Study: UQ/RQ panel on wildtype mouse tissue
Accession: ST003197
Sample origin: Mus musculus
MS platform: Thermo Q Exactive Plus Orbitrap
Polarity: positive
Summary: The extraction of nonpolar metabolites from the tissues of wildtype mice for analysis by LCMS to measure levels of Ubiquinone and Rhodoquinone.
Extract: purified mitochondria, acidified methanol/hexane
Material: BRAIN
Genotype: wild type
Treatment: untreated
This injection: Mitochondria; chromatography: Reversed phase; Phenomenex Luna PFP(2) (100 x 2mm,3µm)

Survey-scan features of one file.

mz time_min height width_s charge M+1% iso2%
858.437 9.72 1.9e5 1 - - -
846.455 9.72 5.6e5 3 - - -
803.475 9.72 4.2e5 3 - - -
756.576 9.72 3.7e5 5 - - -
812.476 9.72 3.4e5 1 - - -
927.760 9.72 2.7e5 3 1 37 -
834.942 9.72 2.6e5 2 - - -
818.993 9.72 2.0e5 3 - - -
857.422 9.72 4.3e5 3 - - -
784.002 9.72 3.8e5 2 - - -
867.444 9.72 2.8e5 3 1 73 -
830.477 9.72 2.4e5 1 - - -
784.991 9.72 4.7e5 2 - - -
606.550 9.72 3.0e5 3 - - -
970.369 9.72 2.6e5 2 1 68 -
826.450 9.72 2.5e5 2 1 63 -
791.013 9.72 2.4e5 3 - - -
822.440 9.73 1.5e6 3 1 45 25
753.565 9.73 4.4e5 4 - - -
797.998 9.73 2.9e5 3 - - -
792.021 9.73 2.4e5 2 - - -
875.497 9.73 2.1e5 2 - - -
863.498 9.73 2.6e5 3 - - -
860.439 9.73 3.5e5 3 - - -
785.489 9.73 3.5e5 2 2 86 -
853.486 9.73 3.0e5 3 - - -
797.001 9.73 2.6e5 3 - - -
776.008 9.73 2.3e5 2 - - -
754.575 9.73 1.0e6 3 - - -
834.608 9.73 1.0e6 19 1 51 -
804.460 9.73 5.0e5 2 - - -
858.451 9.73 2.6e5 1 - - -
780.970 9.73 2.4e5 2 - - -
851.463 9.73 2.3e5 3 - - -
781.987 9.73 2.1e5 2 - - -
830.986 9.73 2.1e5 2 - - -
849.960 9.73 2.1e5 2 2 135 -
790.023 9.73 2.0e5 2 - - -
799.001 9.73 1.9e5 2 - - -
805.451 9.73 8.2e5 3 - - -
704.557 9.73 3.3e5 5 1 41 -
716.557 9.73 3.0e5 4 - - -
814.529 9.73 2.7e5 2 - - -
797.452 9.73 2.6e5 3 1 65 -
873.478 9.73 2.2e5 2 - - -
864.491 9.73 2.1e5 1 - - -
815.522 9.73 2.0e5 3 - - -
728.559 9.74 1.4e6 3 1 46 -
900.741 9.74 1.2e6 5 1 62 -
702.543 9.74 8.1e5 3 1 45 -
605.548 9.74 7.1e5 3 - - -
772.596 9.74 6.6e5 3 1 45 -
798.607 9.74 5.2e5 3 - - -
720.557 9.74 3.2e5 4 - - -
828.492 9.74 3.0e5 3 2 125 -
853.494 9.74 2.9e5 1 - - -
852.488 9.74 2.8e5 2 - - -
655.564 9.74 2.1e5 3 1 51 -
842.981 9.74 2.1e5 2 - - -
896.466 9.74 2.1e5 2 1 80 -
777.007 9.74 2.1e5 2 - - -
874.727 9.74 2.0e5 7 - - -
780.589 9.74 9.1e6 4 1 49 -
782.569 9.74 8.6e6 51 1 47 -
746.570 9.74 7.1e6 3 1 45 -
808.584 9.74 4.2e6 19 - - -
796.586 9.74 3.5e6 3 1 48 -
893.461 9.74 1.2e6 2 1 71 32
752.558 9.74 1.0e6 3 - - -
788.631 9.74 1.0e6 4 - - -
804.584 9.74 6.3e5 1 - - -
778.581 9.74 5.2e5 3 1 39 -
777.563 9.74 4.6e5 5 - - -
812.608 9.74 4.2e5 5 - - -
770.544 9.74 3.5e5 2 - - -
759.595 9.74 3.4e5 2 - - -
812.517 9.74 3.3e5 2 - - -
817.544 9.74 3.1e5 2 1 48 -
831.455 9.74 3.0e5 2 - - -
861.452 9.74 2.6e5 3 - - -
857.951 9.74 2.6e5 2 - - -
820.011 9.74 2.5e5 2 - - -
866.466 9.74 2.4e5 1 2 60 -
794.994 9.74 2.4e5 2 2 55 -
854.483 9.74 2.3e5 3 2 54 -
718.545 9.74 2.2e5 3 1 40 -
748.527 9.74 2.1e7 7 1 48 -
766.535 9.74 9.9e6 8 1 38 18
740.523 9.74 8.2e6 6 1 47 13
793.546 9.74 6.5e5 1 - - -
849.462 9.74 4.9e5 3 - - -
607.504 9.74 4.4e5 7 1 51 16
843.447 9.74 3.3e5 2 1 77 70
830.460 9.74 3.3e5 2 - - -
864.500 9.74 3.1e5 1 2 68 -
875.486 9.74 2.7e5 3 - - -
869.460 9.74 2.7e5 3 - - -
870.461 9.74 2.5e5 2 1 77 -
855.481 9.74 2.5e5 2 2 69 -
821.007 9.74 2.3e5 1 - - -
841.985 9.74 2.2e5 2 - - -
884.533 9.74 2.2e5 6 - - -
806.572 9.74 2.9e6 19 - - -
880.512 9.74 7.2e5 3 - - -
892.462 9.74 6.9e5 2 - - -
843.435 9.74 2.5e5 2 - - -
852.500 9.74 2.4e5 1 - - -
744.559 9.74 2.4e5 4 1 50 -
857.959 9.74 2.3e5 1 1 59 -
866.479 9.74 2.0e5 1 - - -
813.539 9.74 2.0e5 1 - - -
848.961 9.74 1.9e5 2 - - -
804.434 9.75 3.4e5 1 - - -
610.334 9.76 2.2e5 6 - - -
809.589 9.77 2.1e6 19 - - -
807.575 9.77 1.4e6 19 - - -
832.587 9.77 1.0e6 40 - - -
787.612 9.77 5.6e5 17 - - -
789.638 9.77 4.7e5 2 - - -
707.541 9.77 2.3e5 18 1 25 -
789.623 9.78 4.0e5 14 - - -
858.521 9.79 2.7e5 2 - - -
836.542 9.80 8.9e6 64 1 52 16
812.541 9.81 5.8e5 15 - - -
600.508 9.90 2.6e5 35 - - -
890.461 9.90 3.6e5 12 1 58 -
887.567 9.96 4.1e5 62 - - -
759.579 9.97 3.4e5 16 - - -
813.530 10.01 3.0e5 55 - - -
788.520 10.02 8.5e5 5 1 49 -
918.544 10.02 4.7e5 3 - - -
772.524 10.02 2.5e5 2 - - -
796.544 10.02 6.5e5 1 - - -
828.557 10.02 4.9e5 4 - - -
755.545 10.02 2.5e5 3 - - -
892.524 10.02 2.8e5 2 - - -
919.549 10.02 2.2e5 3 - - -
786.492 10.03 4.4e5 5 - - -
850.564 10.03 2.7e5 2 1 52 15
824.548 10.03 2.5e5 3 1 50 -
756.551 10.03 1.6e6 4 1 47 -
804.554 10.03 1.3e6 4 1 50 -
830.568 10.03 7.0e5 4 1 50 -
881.512 10.03 6.4e5 4 1 49 -
834.592 10.03 4.6e5 1 - - -
792.507 10.03 3.6e5 1 1 49 -
770.506 10.03 1.5e6 5 1 52 -
858.523 10.03 1.4e6 5 1 65 -
796.521 10.03 6.7e5 1 1 51 -
909.544 10.03 5.9e5 4 1 50 -
802.574 10.03 4.3e5 4 1 52 -
829.562 10.03 2.4e5 4 - - -
787.495 10.03 2.1e5 6 - - -
812.514 10.04 5.9e5 3 - - -
907.522 10.04 2.9e5 4 - - -
812.543 10.04 5.9e5 40 - - -
860.530 10.04 3.7e5 20 - - -
877.566 10.05 2.0e5 40 - - -
772.506 10.06 4.1e5 3 1 40 -
902.588 10.06 3.1e5 3 1 62 -
820.525 10.06 2.4e5 1 1 48 -
798.537 10.06 6.6e5 3 1 42 24
876.563 10.06 3.9e5 44 - - -
874.490 10.06 2.7e5 5 1 56 -
890.464 10.07 1.9e5 14 - - -
902.585 10.11 3.2e5 1 - - -
625.518 10.14 6.7e5 59 - - -
902.574 10.15 3.2e5 5 - - -
885.554 10.16 2.9e5 60 - - -
789.642 10.16 4.5e5 2 - - -
772.578 10.19 2.0e5 20 - - -
626.522 10.22 3.4e5 55 - - -
717.526 10.24 2.2e5 41 - - -
788.614 10.26 1.1e6 17 1 41 -
888.576 10.26 2.1e5 61 - - -
788.522 10.28 2.6e5 4 - - -
902.572 10.29 3.5e5 38 - - -
789.641 10.30 5.0e5 4 - - -
774.541 10.34 4.3e6 53 - - -
788.635 10.34 1.0e6 0 - - -
788.522 10.35 2.3e5 1 - - -
775.545 10.37 2.2e6 54 - - -
716.524 10.37 4.9e5 43 - - -
788.521 10.39 2.3e5 1 - - -
788.522 10.41 2.2e5 1 - - -
778.544 10.50 7.0e5 40 1 48 -
772.531 10.52 2.6e5 8 - - -
725.531 10.53 2.2e6 29 - - -
724.528 10.55 4.8e6 29 - - -
776.554 10.60 1.4e6 47 - - -
752.551 10.60 1.2e6 28 - - -
772.512 10.61 3.7e5 10 - - -
750.543 10.62 8.3e6 25 1 47 -
777.560 10.62 6.4e5 29 - - -
813.547 10.63 1.9e5 1 - - -
609.523 10.63 2.4e5 23 - - -
743.542 10.69 3.1e5 32 - - -
755.545 10.70 2.2e5 23 - - -
812.550 10.72 3.4e5 2 - - -
772.531 10.73 2.5e5 7 - - -
742.537 10.73 6.9e5 40 - - -
812.561 10.74 2.9e5 1 - - -
812.555 10.75 2.9e5 3 - - -
878.571 10.84 3.1e5 45 - - -
830.520 10.86 2.0e5 9 - - -
790.553 10.91 3.7e5 2 - - -
848.471 10.99 8.6e5 8 1 67 -
850.469 11.00 5.2e5 9 1 46 27
790.522 11.01 2.7e5 2 - - -
790.550 11.11 2.8e5 2 - - -
790.522 11.13 2.7e5 1 - - -
790.549 11.16 2.5e5 3 - - -
790.523 11.17 2.7e5 1 - - -
813.699 11.21 2.0e5 2 - - -
813.698 11.24 2.1e5 4 - - -
790.522 11.25 2.5e5 1 - - -
813.699 11.45 2.1e5 1 - - -
